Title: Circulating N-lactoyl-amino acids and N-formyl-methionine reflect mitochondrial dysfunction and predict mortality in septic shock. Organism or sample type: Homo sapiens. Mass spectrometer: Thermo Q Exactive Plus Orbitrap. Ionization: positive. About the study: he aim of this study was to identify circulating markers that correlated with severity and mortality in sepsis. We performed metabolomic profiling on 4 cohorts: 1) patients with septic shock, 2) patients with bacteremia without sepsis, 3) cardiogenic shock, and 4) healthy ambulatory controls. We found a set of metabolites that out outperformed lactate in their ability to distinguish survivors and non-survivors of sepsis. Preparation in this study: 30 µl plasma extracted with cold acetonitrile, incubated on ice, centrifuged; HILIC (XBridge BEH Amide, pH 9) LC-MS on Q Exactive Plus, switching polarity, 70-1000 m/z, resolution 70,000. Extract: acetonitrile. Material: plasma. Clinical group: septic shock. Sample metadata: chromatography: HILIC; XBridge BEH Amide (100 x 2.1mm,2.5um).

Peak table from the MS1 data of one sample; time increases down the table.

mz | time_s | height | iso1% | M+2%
937.004 | 348 | 7.7e5 | 64 | -
884.521 | 348 | 3.3e5 | - | -
186.968 | 348 | 2.5e5 | - | -
925.522 | 349 | 3.1e5 | - | -
926.026 | 350 | 1.4e6 | - | -
802.021 | 350 | 1.3e6 | - | -
855.000 | 350 | 1.3e6 | - | -
720.017 | 350 | 1.2e6 | - | -
638.012 | 350 | 1.1e6 | 52 | -
251.983 | 350 | 6.1e5 | - | -
84.556 | 350 | 6.1e5 | - | -
732.998 | 350 | 5.1e5 | - | -
104.984 | 350 | 4.9e5 | - | -
920.465 | 350 | 4.5e5 | - | -
821.984 | 350 | 3.9e5 | - | -
436.012 | 350 | 3.7e5 | - | -
405.036 | 350 | 3.3e5 | - | -
128.946 | 350 | 2.9e5 | - | -
354.009 | 350 | 2.8e5 | - | -
908.985 | 350 | 2.2e5 | - | -
278.944 | 350 | 1.9e5 | - | -
72.220 | 350 | 1.4e5 | - | -
845.024 | 351 | 7.0e5 | - | -
908.484 | 351 | 6.8e5 | - | -
241.029 | 351 | 6.7e5 | - | -
127.039 | 351 | 6.2e5 | - | -
826.982 | 351 | 4.9e5 | - | -
186.909 | 351 | 4.3e5 | - | -
966.024 | 351 | 3.5e5 | - | -
87.218 | 351 | 3.1e5 | - | -
323.032 | 351 | 3.1e5 | - | -
611.114 | 353 | 1.4e6 | - | -
333.139 | 353 | 9.2e5 | - | -
145.050 | 353 | 8.9e5 | - | -
635.076 | 353 | 8.0e5 | - | -
633.096 | 353 | 7.7e5 | - | -
500.992 | 353 | 7.7e5 | - | -
693.117 | 353 | 6.6e5 | - | -
884.022 | 353 | 6.4e5 | - | -
104.981 | 353 | 6.3e5 | - | -
